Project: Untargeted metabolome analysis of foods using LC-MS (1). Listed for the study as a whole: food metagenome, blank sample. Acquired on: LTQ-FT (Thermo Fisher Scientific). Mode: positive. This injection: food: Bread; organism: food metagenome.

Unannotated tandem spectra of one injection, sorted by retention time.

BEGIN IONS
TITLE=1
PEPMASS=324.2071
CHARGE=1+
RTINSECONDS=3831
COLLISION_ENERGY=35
268.161 100
212.108 2
END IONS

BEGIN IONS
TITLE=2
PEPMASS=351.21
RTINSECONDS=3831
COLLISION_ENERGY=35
333.167 100
195.099 20
277.178 11
291.195 10
315.137 10
342.856 9
320.371 8
302.192 8
249.222 8
225.171 7
292.828 7
306.896 6
259.277 5
177.173 5
267.088 5
235.027 4
279.095 4
239.300 4
END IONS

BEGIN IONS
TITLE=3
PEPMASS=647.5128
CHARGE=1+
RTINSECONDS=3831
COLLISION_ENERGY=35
629.487 100
611.049 89
183.938 85
634.717 68
583.577 31
574.932 22
469.301 17
611.728 16
602.554 15
429.387 13
424.673 12
547.529 11
272.246 11
573.365 10
584.369 9
466.243 7
409.307 7
630.642 7
END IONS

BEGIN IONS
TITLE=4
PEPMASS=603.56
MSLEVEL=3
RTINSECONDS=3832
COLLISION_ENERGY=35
319.315 100
247.323 99
265.271 83
529.590 46
205.305 38
337.152 26
217.014 23
249.122 16
185.014 14
301.324 13
403.680 11
263.508 9
325.326 7
END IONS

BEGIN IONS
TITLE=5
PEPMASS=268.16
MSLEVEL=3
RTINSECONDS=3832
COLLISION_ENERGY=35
212.096 100
252.115 6
END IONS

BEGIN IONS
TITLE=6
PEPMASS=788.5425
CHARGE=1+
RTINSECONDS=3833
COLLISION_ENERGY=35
603.577 100
770.427 3
END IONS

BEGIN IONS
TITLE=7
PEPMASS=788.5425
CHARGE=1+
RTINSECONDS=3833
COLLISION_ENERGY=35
604.632 100
603.463 46
774.679 13
769.043 4
537.338 4
522.958 4
690.998 3
461.320 3
771.260 3
734.718 3
751.070 2
END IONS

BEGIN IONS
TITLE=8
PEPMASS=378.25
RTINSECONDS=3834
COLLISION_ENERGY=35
360.323 100
361.167 95
342.852 44
359.175 29
146.935 27
324.398 20
140.824 18
347.069 16
113.038 15
167.033 13
221.011 12
193.021 11
328.948 11
203.209 10
245.926 10
136.928 9
120.929 9
184.841 9
END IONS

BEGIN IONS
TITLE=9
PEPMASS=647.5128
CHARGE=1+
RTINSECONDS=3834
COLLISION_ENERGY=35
184.047 100
629.279 82
587.694 25
585.404 20
441.033 19
601.242 19
213.020 19
272.332 17
460.985 14
590.752 14
599.540 13
378.296 13
595.460 13
611.590 13
489.580 13
486.053 12
519.346 12
545.205 12
END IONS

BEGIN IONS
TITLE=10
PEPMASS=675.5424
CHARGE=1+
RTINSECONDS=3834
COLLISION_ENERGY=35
658.293 100
658.936 86
514.050 45
645.390 45
595.207 35
648.305 31
619.964 28
632.248 27
617.562 23
254.758 22
640.422 22
641.681 22
498.088 21
331.045 17
591.807 15
521.209 14
495.359 12
359.974 12
END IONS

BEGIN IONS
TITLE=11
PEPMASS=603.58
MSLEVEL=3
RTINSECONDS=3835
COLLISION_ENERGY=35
265.072 100
341.479 57
389.697 49
263.306 36
267.312 25
585.331 19
236.957 18
247.337 16
529.640 14
198.879 14
321.468 11
END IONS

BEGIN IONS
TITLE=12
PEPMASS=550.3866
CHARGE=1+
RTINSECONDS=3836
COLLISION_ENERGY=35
532.441 100
184.148 23
473.343 5
514.328 3
END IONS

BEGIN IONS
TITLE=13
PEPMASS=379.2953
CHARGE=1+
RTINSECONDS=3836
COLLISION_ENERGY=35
361.280 100
344.410 4
END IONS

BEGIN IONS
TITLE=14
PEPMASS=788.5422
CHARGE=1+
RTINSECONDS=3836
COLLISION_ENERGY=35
604.574 100
603.571 25
771.222 3
END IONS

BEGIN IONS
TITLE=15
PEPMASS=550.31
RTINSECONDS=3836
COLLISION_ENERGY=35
532.418 100
184.066 12
473.422 3
END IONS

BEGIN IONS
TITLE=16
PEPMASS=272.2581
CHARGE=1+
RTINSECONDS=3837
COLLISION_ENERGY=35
254.205 100
255.093 3
END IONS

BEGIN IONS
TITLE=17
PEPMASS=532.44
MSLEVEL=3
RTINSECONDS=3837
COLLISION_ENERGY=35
473.292 100
514.412 11
163.181 4
263.416 4
337.598 4
331.380 4
205.010 3
END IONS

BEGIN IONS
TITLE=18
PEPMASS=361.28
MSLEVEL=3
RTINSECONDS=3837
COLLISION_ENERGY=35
343.265 100
344.392 57
255.167 33
326.396 15
315.566 12
290.139 7
177.110 4
211.061 4
272.176 4
142.065 3
245.163 3
251.486 3
237.242 3
196.171 3
273.190 3
316.480 2
333.350 2
169.004 2
END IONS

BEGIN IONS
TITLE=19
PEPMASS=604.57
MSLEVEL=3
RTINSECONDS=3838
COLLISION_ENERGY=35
341.308 100
246.729 89
473.907 84
247.432 83
265.384 65
266.262 55
248.245 53
301.184 46
237.135 24
END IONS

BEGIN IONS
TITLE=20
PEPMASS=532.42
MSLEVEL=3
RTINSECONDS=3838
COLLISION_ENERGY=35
473.389 100
514.552 20
337.382 14
454.612 13
247.415 9
293.561 7
349.238 6
184.040 3
END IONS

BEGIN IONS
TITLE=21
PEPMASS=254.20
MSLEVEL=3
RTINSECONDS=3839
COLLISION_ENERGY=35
236.226 100
224.202 64
237.021 25
183.095 19
120.980 10
107.042 5
135.080 5
94.951 5
123.044 4
80.987 4
184.255 4
149.237 3
96.985 3
82.059 3
76.925 3
155.996 2
219.438 2
90.974 2
END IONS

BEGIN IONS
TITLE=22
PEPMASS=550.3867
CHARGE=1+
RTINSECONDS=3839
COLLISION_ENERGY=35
532.386 100
184.068 20
473.428 5
514.230 3
END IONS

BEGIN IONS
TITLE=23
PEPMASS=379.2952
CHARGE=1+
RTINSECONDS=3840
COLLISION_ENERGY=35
361.371 100
344.376 4
END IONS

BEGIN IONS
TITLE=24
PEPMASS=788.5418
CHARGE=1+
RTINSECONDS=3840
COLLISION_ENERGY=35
604.570 100
733.734 11
558.257 6
524.339 6
603.589 6
771.630 5
559.387 3
747.674 3
598.886 2
END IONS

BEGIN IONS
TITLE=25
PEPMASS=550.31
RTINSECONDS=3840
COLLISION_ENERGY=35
532.417 100
184.010 18
473.207 4
412.148 2
END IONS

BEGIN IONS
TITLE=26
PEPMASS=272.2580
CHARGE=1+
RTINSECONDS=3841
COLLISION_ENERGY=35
254.215 100
END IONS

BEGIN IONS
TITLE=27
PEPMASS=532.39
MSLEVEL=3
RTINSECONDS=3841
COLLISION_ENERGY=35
473.419 100
514.533 14
515.249 10
375.179 4
293.286 3
275.516 3
163.076 3
END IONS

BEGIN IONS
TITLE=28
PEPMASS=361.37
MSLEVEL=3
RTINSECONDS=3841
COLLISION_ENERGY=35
343.243 100
344.365 67
255.241 26
326.374 20
315.361 15
211.121 12
290.293 8
316.402 5
229.340 4
272.346 4
332.152 4
273.213 4
142.976 4
192.436 3
251.017 3
259.347 2
237.272 2
END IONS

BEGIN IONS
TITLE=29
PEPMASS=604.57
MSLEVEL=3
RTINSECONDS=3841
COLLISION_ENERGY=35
339.443 100
284.798 87
245.196 36
266.412 35
263.008 33
531.021 29
367.108 29
512.915 24
247.197 17
END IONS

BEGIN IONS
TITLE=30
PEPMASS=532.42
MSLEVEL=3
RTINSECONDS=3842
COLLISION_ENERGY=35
473.272 100
470.512 35
514.567 22
214.597 18
184.164 13
337.274 12
257.222 8
293.303 4
END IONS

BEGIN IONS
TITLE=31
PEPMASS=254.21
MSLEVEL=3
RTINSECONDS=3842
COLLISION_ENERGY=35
236.182 100
224.276 50
121.045 17
183.033 12
226.483 9
134.951 8
237.105 6
107.221 4
219.218 4
184.273 4
80.992 4
149.036 3
93.011 3
113.817 3
95.181 3
109.258 2
END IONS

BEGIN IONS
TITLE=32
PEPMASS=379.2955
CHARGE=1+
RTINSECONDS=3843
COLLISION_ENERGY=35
361.284 100
343.287 3
362.153 3
344.325 2
END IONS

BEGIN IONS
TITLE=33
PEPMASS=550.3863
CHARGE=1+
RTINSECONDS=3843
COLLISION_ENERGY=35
532.377 100
184.045 17
473.307 5
END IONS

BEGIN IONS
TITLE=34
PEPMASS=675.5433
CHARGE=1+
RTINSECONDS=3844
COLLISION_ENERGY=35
621.460 100
639.036 75
657.534 49
639.738 40
656.752 33
533.541 32
471.017 27
421.188 26
273.103 21
615.923 20
658.553 20
564.313 14
557.362 11
291.128 10
344.342 10
598.389 10
361.104 10
610.444 9
END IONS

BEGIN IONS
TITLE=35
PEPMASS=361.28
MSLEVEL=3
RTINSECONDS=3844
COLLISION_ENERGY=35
343.245 100
344.327 58
255.199 25
326.381 15
315.381 5
227.045 4
316.254 4
211.145 4
237.003 4
272.200 4
290.369 3
142.055 3
247.380 2
193.082 2
332.086 2
END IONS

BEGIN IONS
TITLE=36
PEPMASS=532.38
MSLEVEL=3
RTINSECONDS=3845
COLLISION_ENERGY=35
473.330 100
514.416 19
349.355 6
163.095 5
159.467 3
313.368 3
250.431 2
293.146 2
177.151 2
END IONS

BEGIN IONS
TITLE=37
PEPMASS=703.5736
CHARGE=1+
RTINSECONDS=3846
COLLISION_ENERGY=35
685.555 100
626.620 7
527.787 6
528.655 5
523.577 5
667.553 4
539.401 4
566.125 4
547.548 3
477.461 3
643.744 2
361.327 2
END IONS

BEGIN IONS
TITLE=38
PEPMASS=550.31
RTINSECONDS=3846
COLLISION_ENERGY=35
532.420 100
184.104 17
473.336 5
394.300 3
531.716 2
END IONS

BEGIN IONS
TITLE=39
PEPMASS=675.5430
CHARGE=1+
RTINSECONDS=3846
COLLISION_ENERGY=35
657.267 100
495.137 47
647.784 46
639.416 41
485.579 39
479.171 25
295.319 20
621.205 15
379.986 11
END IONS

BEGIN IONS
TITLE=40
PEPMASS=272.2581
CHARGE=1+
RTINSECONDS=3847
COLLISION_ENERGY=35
254.192 100
183.083 2
END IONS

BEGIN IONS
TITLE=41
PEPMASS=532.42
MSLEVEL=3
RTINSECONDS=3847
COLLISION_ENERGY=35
473.425 100
514.621 17
500.493 6
219.578 4
184.209 2
END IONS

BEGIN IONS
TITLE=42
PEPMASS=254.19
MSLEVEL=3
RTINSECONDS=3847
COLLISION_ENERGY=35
236.261 100
224.173 64
237.189 22
183.084 11
121.015 6
81.029 6
135.150 5
225.343 4
96.826 3
219.245 3
110.049 3
109.052 3
95.128 3
207.397 2
154.117 2
END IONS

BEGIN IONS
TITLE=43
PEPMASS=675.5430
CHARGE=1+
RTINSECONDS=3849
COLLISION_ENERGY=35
657.568 100
613.702 50
662.650 49
638.964 32
423.319 21
569.184 19
296.786 17
283.781 13
523.869 10
501.738 9
557.394 8
568.025 8
361.228 8
322.029 8
545.314 6
456.032 6
525.478 6
459.052 5
END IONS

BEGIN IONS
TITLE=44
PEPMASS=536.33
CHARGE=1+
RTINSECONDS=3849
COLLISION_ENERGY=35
518.509 100
184.042 13
500.522 3
END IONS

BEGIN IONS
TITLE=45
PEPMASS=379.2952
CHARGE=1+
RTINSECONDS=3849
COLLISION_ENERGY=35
363.347 100
END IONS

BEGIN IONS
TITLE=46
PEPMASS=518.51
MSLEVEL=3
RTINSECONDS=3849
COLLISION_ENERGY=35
500.471 100
335.335 37
184.003 14
163.055 12
441.516 8
261.435 6
180.909 4
END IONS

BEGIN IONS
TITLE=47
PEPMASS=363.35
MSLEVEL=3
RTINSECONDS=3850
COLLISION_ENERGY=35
346.422 100
345.466 8
317.272 6
292.291 5
257.338 4
335.375 3
328.409 2
END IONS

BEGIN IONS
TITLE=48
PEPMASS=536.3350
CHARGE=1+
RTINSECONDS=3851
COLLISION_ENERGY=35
518.455 100
184.029 10
500.441 2
END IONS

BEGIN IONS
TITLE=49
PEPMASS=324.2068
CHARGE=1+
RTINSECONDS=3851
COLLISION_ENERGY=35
268.126 100
212.114 2
END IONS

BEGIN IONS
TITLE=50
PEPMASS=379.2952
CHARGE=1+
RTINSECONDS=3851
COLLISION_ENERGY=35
363.335 100
END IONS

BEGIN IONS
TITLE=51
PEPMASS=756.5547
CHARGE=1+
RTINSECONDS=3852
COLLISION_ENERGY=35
738.752 100
674.241 44
473.058 35
720.290 31
595.532 30
710.420 20
625.379 20
702.392 19
337.116 19
697.360 17
717.778 16
496.588 15
676.390 15
665.461 13
407.319 12
444.367 10
254.206 10
441.355 6
END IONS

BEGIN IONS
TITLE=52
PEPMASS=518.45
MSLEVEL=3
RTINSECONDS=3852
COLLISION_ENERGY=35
335.010 100
500.718 38
372.837 19
184.074 15
426.082 12
END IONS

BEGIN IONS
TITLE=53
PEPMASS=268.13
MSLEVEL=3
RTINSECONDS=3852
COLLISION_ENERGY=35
212.153 100
252.092 7
END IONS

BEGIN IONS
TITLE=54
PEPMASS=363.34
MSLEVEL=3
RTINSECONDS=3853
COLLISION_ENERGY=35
346.428 100
345.388 14
292.300 5
317.229 4
257.244 3
END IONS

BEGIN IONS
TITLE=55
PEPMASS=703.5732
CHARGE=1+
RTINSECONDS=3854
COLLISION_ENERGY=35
685.627 100
686.537 74
447.536 11
557.703 7
628.509 5
658.579 5
421.331 4
641.027 4
627.375 4
272.285 4
672.399 4
360.188 3
669.051 2
642.491 2
END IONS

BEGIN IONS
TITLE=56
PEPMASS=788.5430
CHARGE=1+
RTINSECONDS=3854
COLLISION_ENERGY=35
603.615 100
770.688 5
END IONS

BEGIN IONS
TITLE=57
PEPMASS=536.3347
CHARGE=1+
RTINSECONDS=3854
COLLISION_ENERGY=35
518.368 100
184.035 12
500.503 3
END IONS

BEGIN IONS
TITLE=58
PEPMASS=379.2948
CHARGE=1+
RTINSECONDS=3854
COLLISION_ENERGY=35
363.292 100
END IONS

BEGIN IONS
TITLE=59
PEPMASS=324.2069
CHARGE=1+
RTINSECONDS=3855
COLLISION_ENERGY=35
268.137 100
END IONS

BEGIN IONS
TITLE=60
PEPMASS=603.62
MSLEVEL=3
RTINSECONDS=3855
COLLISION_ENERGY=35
265.340 100
191.172 35
245.292 33
267.251 31
341.460 29
546.932 28
283.391 23
323.389 22
320.642 20
303.662 18
529.311 18
247.137 14
188.827 14
273.202 12
207.226 10
217.110 7
249.227 7
339.542 6
END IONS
